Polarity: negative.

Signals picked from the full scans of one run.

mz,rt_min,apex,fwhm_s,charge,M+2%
114.940,10.85,8.1e0,9,-,-
117.930,10.87,1.8e1,21,-,-
302.802,10.87,8.1e0,12,-,-
259.820,10.87,7.9e0,9,-,-
368.975,10.87,4.5e0,5,-,-
183.015,10.88,6.1e0,12,-,-
270.868,10.90,1.1e1,16,-,-
118.925,10.90,7.1e0,11,-,-
187.892,10.90,6.1e0,6,-,-
144.896,10.92,1.3e1,6,-,-
262.820,10.92,1.0e1,9,-,-
137.008,10.93,1.7e1,7,-,-
145.904,10.93,1.0e1,18,-,-
418.804,10.93,5.1e0,12,-,-
174.870,10.95,1.4e1,12,-,-
190.893,10.98,1.5e1,7,-,-
430.812,11.00,8.1e0,5,-,-
104.928,11.00,7.1e0,11,-,-
112.989,11.05,1.1e1,7,-,-
501.126,11.05,6.1e0,7,-,-
525.716,11.05,6.1e0,6,-,-
137.011,11.07,1.7e1,14,-,-
143.901,11.07,1.4e1,14,-,-
140.903,11.07,1.2e1,20,-,-
340.862,11.07,1.1e1,6,-,-
154.948,11.07,5.1e0,9,-,-
148.902,11.09,1.4e1,5,-,-
136.895,11.09,8.1e0,5,-,-
142.945,11.10,6.1e0,11,-,-
114.941,11.10,6.1e0,8,-,-
342.862,11.12,9.4e0,7,-,-
243.198,11.15,7.1e0,18,-,-
178.858,11.15,5.1e0,7,-,-
486.299,11.17,4.1e0,10,-,-
410.754,11.17,3.0e0,9,-,-
217.832,11.19,5.6e0,12,-,-
118.927,11.21,8.1e0,7,-,-
134.896,11.22,6.1e0,6,-,-
112.985,11.24,1.7e1,15,-,-
277.155,11.24,1.4e1,7,-,-
490.792,11.24,4.1e0,7,-,-
143.900,11.26,1.7e1,17,-,-
178.979,11.26,3.0e0,8,-,-
117.926,11.27,1.8e1,10,-,-
142.900,11.27,1.2e1,4,-,-
192.930,11.27,3.0e0,7,-,-
262.819,11.29,7.1e0,15,-,-
488.795,11.29,5.1e0,8,-,-
102.938,11.31,1.4e1,14,-,-
485.284,11.31,1.4e1,17,-,-
340.864,11.34,1.3e1,10,-,-
145.896,11.38,1.0e1,15,-,-
114.936,11.38,1.0e1,12,-,-
184.894,11.38,7.8e0,16,-,-
144.925,11.39,1.5e1,35,-,-
144.901,11.41,1.4e1,7,-,-
148.903,11.43,1.1e1,10,-,-
256.826,11.43,5.1e0,10,-,-
320.768,11.48,9.1e0,7,-,-
140.904,11.51,1.4e1,9,-,-
260.824,11.53,7.1e0,10,-,-
142.939,11.53,4.1e0,11,-,-
137.013,11.56,1.2e1,8,-,-
112.984,11.61,1.7e1,10,-,-
118.928,11.61,9.1e0,13,-,-
125.929,11.61,7.7e0,9,-,-
113.930,11.63,8.1e0,8,-,-
183.017,11.63,5.5e0,13,-,-
143.902,11.66,1.5e1,18,-,-
134.893,11.66,6.1e0,8,-,-
145.900,11.70,9.7e0,6,-,-
129.931,11.70,5.5e0,5,-,-
306.776,11.72,7.1e0,11,-,-
192.932,11.73,4.1e0,6,-,-
340.862,11.77,1.4e1,10,-,-
266.155,11.77,1.0e1,6,-,-
112.987,11.78,1.6e1,16,-,-
102.937,11.78,1.1e1,13,-,-
146.930,11.80,1.5e1,7,-,-
429.799,11.80,8.1e0,16,-,-
258.825,11.80,5.1e0,8,-,-
309.183,11.80,4.3e0,8,-,-
468.964,11.82,1.0e1,7,-,-
101.933,11.83,8.1e0,5,-,-
102.931,11.85,6.4e0,26,-,-
237.867,11.85,4.1e0,10,-,-
102.949,11.89,6.9e0,15,-,-
297.151,11.90,6.5e0,13,-,-
248.947,11.90,4.1e0,9,-,-
209.918,11.92,5.1e0,6,-,-
187.888,11.94,7.1e0,12,-,-
174.867,11.95,1.5e1,18,-,-
192.928,11.95,9.1e0,11,-,-
112.983,11.97,1.4e1,13,-,-
144.902,11.99,8.8e0,9,-,-
342.857,12.00,1.3e1,8,-,-
148.909,12.00,9.2e0,9,-,-
401.794,12.00,4.1e0,11,-,-
140.901,12.06,9.1e0,11,-,-
146.926,12.07,1.0e1,6,-,-
134.894,12.11,7.3e0,17,-,-
200.857,12.11,4.1e0,16,-,-
136.893,12.12,5.1e0,4,-,-
485.298,12.16,1.7e1,10,-,-
125.932,12.16,6.9e0,9,-,-
182.993,12.19,9.1e0,15,-,-
270.873,12.19,5.1e0,8,-,-
142.901,12.21,1.3e1,9,-,-
146.929,12.21,1.3e1,7,-,-
148.900,12.21,9.1e0,10,-,-
114.932,12.21,7.1e0,9,-,-
129.936,12.21,6.1e0,15,-,-
112.986,12.23,1.7e1,21,-,-
260.823,12.23,9.1e0,8,-,-
429.802,12.23,7.1e0,5,-,-
145.899,12.23,6.8e0,8,-,-
102.953,12.23,5.1e0,8,-,-
178.887,12.24,5.7e0,9,-,-
176.856,12.26,1.0e1,11,-,-
140.901,12.28,8.1e0,15,-,-
320.750,12.28,4.5e0,7,-,-
144.923,12.31,1.7e1,8,-,-
209.918,12.31,5.1e0,10,-,-
492.781,12.31,5.1e0,7,-,-
340.860,12.33,9.1e0,10,-,-
101.931,12.36,9.1e0,7,-,-
265.148,12.36,6.1e0,7,-,-
259.829,12.38,4.1e0,11,-,-
125.930,12.40,7.4e0,6,-,-
164.899,12.41,1.8e1,9,-,-
118.929,12.41,1.1e1,12,-,-
259.810,12.43,4.8e0,11,-,-
137.011,12.45,1.6e1,12,-,-
158.898,12.45,1.2e1,8,-,-
429.798,12.45,6.1e0,15,-,-
146.897,12.48,1.6e1,6,-,-
144.922,12.50,1.3e1,7,-,-
101.935,12.50,6.1e0,10,-,-
136.894,12.52,8.1e0,20,-,-
344.862,12.53,9.1e0,8,-,-
113.926,12.53,8.1e0,6,-,-
114.932,12.53,7.1e0,7,-,-
271.232,12.55,6.2e0,10,-,-
192.932,12.55,6.1e0,7,-,-
156.896,12.58,1.8e1,26,-,-
161.893,12.58,1.5e1,30,-,-
158.893,12.60,1.2e1,20,-,-
487.289,12.62,8.1e0,8,-,-
713.185,12.65,1.1e1,8,-,-
142.900,12.67,7.1e0,10,-,-
102.938,12.69,1.4e1,5,-,-
114.937,12.70,7.9e0,13,-,-
457.796,12.70,6.1e0,9,-,-
104.930,12.70,4.1e0,9,-,-
145.904,12.72,9.1e0,12,-,-
184.894,12.72,5.1e0,10,-,-
174.868,12.75,1.7e1,6,-,-
112.984,12.77,1.7e1,8,-,-
137.014,12.77,1.4e1,7,-,-
140.903,12.77,1.0e1,20,-,-
270.878,12.77,4.1e0,12,-,-
270.862,12.79,7.1e0,8,-,-
293.183,12.79,6.1e0,8,-,-
146.899,12.82,1.7e1,19,-,-
190.890,12.84,7.1e0,6,-,-
311.176,12.89,1.4e1,8,-,-
176.863,12.89,8.1e0,11,-,-
145.924,12.89,7.1e0,4,-,-
125.906,12.89,3.0e0,8,-,-
192.927,12.91,5.1e0,9,-,-
925.223,12.92,1.3e1,6,-,-
342.857,12.92,1.0e1,11,-,-
102.935,12.94,1.2e1,11,-,-
127.930,12.97,9.1e0,7,-,-
566.710,12.97,3.0e0,11,-,-
113.931,13.01,7.1e0,11,-,-
183.016,13.03,5.1e0,12,-,-
158.896,13.08,1.7e1,16,-,-
137.009,13.11,1.4e1,19,-,-
164.899,13.13,1.5e1,12,-,-
926.263,13.13,6.1e0,10,-,-
174.866,13.14,1.6e1,8,1,-
342.847,13.14,1.0e1,14,-,-
172.961,13.14,5.1e0,14,-,-
490.800,13.16,5.1e0,14,-,-
182.993,13.18,8.1e0,4,-,-
143.902,13.20,1.1e1,27,-,-
140.902,13.20,8.1e0,12,-,-
158.893,13.21,1.5e1,16,-,-
118.929,13.21,8.1e0,9,-,-
562.960,13.21,6.1e0,7,-,-
1573.121,13.21,3.0e0,8,-,-
161.897,13.23,1.6e1,9,-,-
637.158,13.23,1.1e1,12,-,-
297.250,13.23,9.1e0,5,-,-
125.932,13.23,8.1e0,13,-,-
713.200,13.25,1.5e1,6,-,-
102.935,13.25,1.4e1,21,-,-
127.931,13.28,8.1e0,10,-,-
1001.272,13.30,4.1e0,5,-,-
134.892,13.31,6.1e0,13,-,-
136.895,13.31,5.4e0,17,-,-
146.936,13.33,9.2e0,8,-,-
187.888,13.35,5.5e0,9,-,-
160.893,13.37,1.6e1,6,-,-
381.239,13.37,8.7e0,9,-,-
142.898,13.37,6.7e0,13,-,-
925.250,13.38,1.2e1,5,-,-
178.884,13.38,4.1e0,9,-,-
311.174,13.40,1.5e1,7,-,-
342.868,13.42,1.1e1,10,-,-
173.927,13.42,5.1e0,11,-,-
174.867,13.43,1.7e1,8,-,-
104.930,13.43,5.1e0,15,-,-
118.928,13.47,8.1e0,22,-,-
154.946,13.47,7.1e0,11,-,-
323.864,13.47,4.1e0,9,-,-
160.896,13.48,1.8e1,43,-,-
112.986,13.50,1.8e1,27,-,-
146.899,13.50,1.4e1,5,-,-
926.251,13.50,1.1e1,11,-,-
174.863,13.52,1.5e1,7,-,-
127.934,13.52,1.0e1,16,-,-
125.932,13.52,8.1e0,12,-,-
146.925,13.52,5.1e0,8,-,-
102.932,13.54,1.0e1,6,-,-
368.980,13.54,6.1e0,7,-,-
342.857,13.55,1.3e1,7,-,-
143.898,13.55,7.4e0,9,-,-
381.230,13.57,1.3e1,13,-,-
142.885,13.60,6.1e0,7,-,-
101.939,13.62,6.0e0,8,-,-
262.824,13.62,5.1e0,9,-,-
136.895,13.62,5.1e0,11,-,-
164.896,13.64,1.6e1,9,-,-
134.894,13.65,8.1e0,6,-,-
927.272,13.65,5.1e0,10,-,-
102.935,13.67,1.2e1,26,-,-
137.011,13.69,1.7e1,6,-,-
184.895,13.76,5.1e0,10,-,-
127.929,13.77,8.1e0,6,-,-
174.864,13.81,1.3e1,8,-,-
344.857,13.82,1.1e1,8,-,-
125.930,13.82,8.1e0,11,-,-
176.860,13.84,9.1e0,28,-,-
182.983,13.84,7.5e0,10,-,-
101.934,13.86,1.0e1,12,-,-
381.229,13.86,1.0e1,6,-,-
113.924,13.86,7.9e0,8,-,-
1165.329,13.86,6.1e0,5,-,-
164.900,13.88,1.1e1,10,-,-
293.187,13.88,5.1e0,6,-,-
668.955,13.88,4.2e0,8,-,-
714.199,13.89,1.1e1,14,-,-
174.868,13.91,1.7e1,5,-,-
140.896,13.91,5.1e0,9,-,-
114.938,13.93,1.2e1,20,-,-
143.905,13.93,8.1e0,6,-,-
118.929,13.93,8.1e0,4,-,-
132.929,13.93,5.1e0,10,-,-
159.900,13.94,1.3e1,11,-,-
145.899,13.94,6.1e0,6,-,-
161.895,13.96,1.2e1,14,-,-
353.208,13.98,7.7e0,16,-,-
593.149,13.99,6.8e0,7,-,-
192.933,13.99,6.1e0,8,-,-
926.234,14.01,1.4e1,11,-,-
340.860,14.03,1.3e1,14,-,-
113.928,14.05,9.1e0,13,-,-
593.149,14.05,6.8e0,7,-,-
127.929,14.10,9.1e0,9,-,-
156.896,14.11,1.6e1,26,-,-
102.934,14.11,1.1e1,27,-,-
134.895,14.11,7.1e0,16,-,-
164.895,14.13,1.3e1,7,-,-
101.938,14.13,9.7e0,4,-,-
158.896,14.16,1.1e1,9,-,-
123.904,14.16,6.1e0,6,-,-
159.893,14.20,1.8e1,24,-,-
129.935,14.20,9.5e0,10,-,-
137.011,14.20,7.1e0,4,-,-
353.200,14.27,9.1e0,11,-,-
297.247,14.27,6.1e0,7,-,-
174.868,14.32,1.7e1,23,-,-
113.925,14.32,9.5e0,11,-,-
136.896,14.32,7.1e0,9,-,-
714.187,14.35,1.6e1,19,-,-
182.991,14.44,8.1e0,7,-,-
146.901,14.45,8.6e0,9,-,-
593.176,14.50,6.1e0,7,-,-
368.986,14.52,8.1e0,5,-,-
101.935,14.54,1.2e1,15,-,-
137.011,14.54,7.1e0,11,-,-
158.892,14.57,1.0e1,5,-,-
114.939,14.57,9.1e0,9,-,-
325.190,14.57,9.1e0,7,-,-
789.212,14.61,6.1e0,11,-,-
637.152,14.62,1.5e1,8,-,-
160.895,14.69,1.2e1,11,-,-
134.897,14.71,1.4e1,29,-,-
174.863,14.71,1.0e1,14,-,-
368.986,14.74,7.9e0,10,-,-
293.186,14.83,6.1e0,8,-,-
134.895,14.84,1.7e1,15,-,-
101.937,14.84,1.3e1,15,-,-
164.894,14.95,1.2e1,8,-,-
164.901,15.00,1.0e1,23,-,-
174.867,15.01,8.1e0,18,-,-
486.285,15.05,1.3e1,9,-,-
182.996,15.10,1.1e1,14,-,-
134.900,15.12,1.7e1,6,-,-
125.930,15.12,1.6e1,30,-,-
216.855,15.12,1.4e1,19,-,-
368.972,15.12,8.0e0,9,-,-
200.862,15.17,1.3e1,8,-,-
790.237,15.17,1.1e1,11,-,-
125.901,15.18,7.1e0,5,-,-
190.891,15.20,1.5e1,14,-,-
811.176,15.20,1.4e1,7,-,-
118.932,15.20,1.3e1,7,-,-
174.866,15.20,1.0e1,19,-,-
164.897,15.24,1.3e1,10,-,-
161.896,15.25,1.7e1,11,-,-
146.900,15.25,1.3e1,9,-,-
293.181,15.25,1.3e1,16,-,-
134.897,15.25,1.3e1,9,-,-
118.929,15.29,1.6e1,41,-,-
199.858,15.29,1.2e1,13,-,-
154.949,15.32,1.0e1,13,-,-
132.923,15.34,9.1e0,14,-,-
158.894,15.35,1.8e1,17,-,-
353.211,15.35,1.1e1,10,-,-
953.248,15.35,7.1e0,14,-,-
585.368,15.37,1.2e1,9,-,-
125.935,15.39,1.1e1,10,-,-
260.824,15.41,1.0e1,9,-,-
1003.266,15.42,1.7e1,7,-,-
216.854,15.42,9.1e0,7,-,-
102.932,15.42,6.1e0,12,-,-
812.196,15.46,8.1e0,10,-,-
143.899,15.47,8.1e0,10,-,-
164.898,15.51,1.5e1,12,-,-
811.196,15.54,1.6e1,10,-,-
200.856,15.56,1.6e1,8,-,-
144.928,15.58,1.3e1,7,-,-
947.217,15.59,1.3e1,11,-,-
953.259,15.59,1.1e1,9,-,-
638.154,15.61,1.2e1,12,-,-
132.927,15.64,9.1e0,22,-,-
167.879,15.68,9.1e0,10,-,-
199.855,15.71,1.1e1,11,-,-
158.907,15.73,1.1e1,8,-,-
928.258,15.75,1.4e1,6,-,-
1003.265,15.75,1.3e1,14,-,-
293.184,15.76,1.8e1,9,-,-
517.140,15.76,8.1e0,12,-,-
102.935,15.78,9.1e0,4,-,-
593.171,15.80,1.5e1,10,-,-
154.945,15.80,1.2e1,10,-,-
161.896,15.80,1.1e1,9,-,-
169.878,15.81,9.1e0,30,-,-
321.220,15.81,5.5e0,11,-,-
811.187,15.83,1.4e1,10,-,-
293.179,15.87,1.4e1,9,-,-
1002.276,15.88,1.6e1,6,-,-
499.360,15.90,1.5e1,6,-,-
353.203,15.90,9.1e0,8,-,-
154.950,15.90,9.0e0,9,-,-
433.335,15.90,5.1e0,6,-,-
102.931,15.92,7.3e0,7,-,-
716.203,15.92,7.1e0,14,-,-
167.878,15.92,4.7e0,5,-,-
486.294,15.95,9.1e0,7,-,-
164.900,15.95,8.1e0,8,-,-
805.203,15.97,1.4e1,14,-,-
132.924,15.97,1.3e1,9,-,-
113.993,15.98,6.8e0,10,-,-
164.895,15.98,5.1e0,22,-,-
627.406,16.00,5.3e0,6,-,-
924.260,16.02,5.1e0,6,-,-
123.904,16.04,8.1e0,27,-,-
160.892,16.05,1.1e1,6,-,-
805.229,16.05,9.1e0,11,-,-
116.532,16.05,5.1e0,8,-,-
125.931,16.12,1.2e1,23,-,-
154.952,16.12,6.9e0,6,-,-
194.046,16.12,6.1e0,6,-,-
501.142,16.12,5.4e0,10,-,-
837.201,16.12,4.1e0,9,-,-
143.898,16.14,4.1e0,8,-,-
114.934,16.15,1.7e1,22,-,-
116.096,16.15,1.2e1,21,-,-
118.996,16.15,3.0e0,6,-,-
443.298,16.15,3.0e0,9,-,-
134.898,16.17,1.6e1,9,-,-
425.107,16.17,1.0e1,9,-,-
116.412,16.17,6.2e0,10,-,-
132.923,16.19,1.2e1,8,-,-
160.898,16.19,1.1e1,8,-,-
116.615,16.19,4.1e0,10,-,-
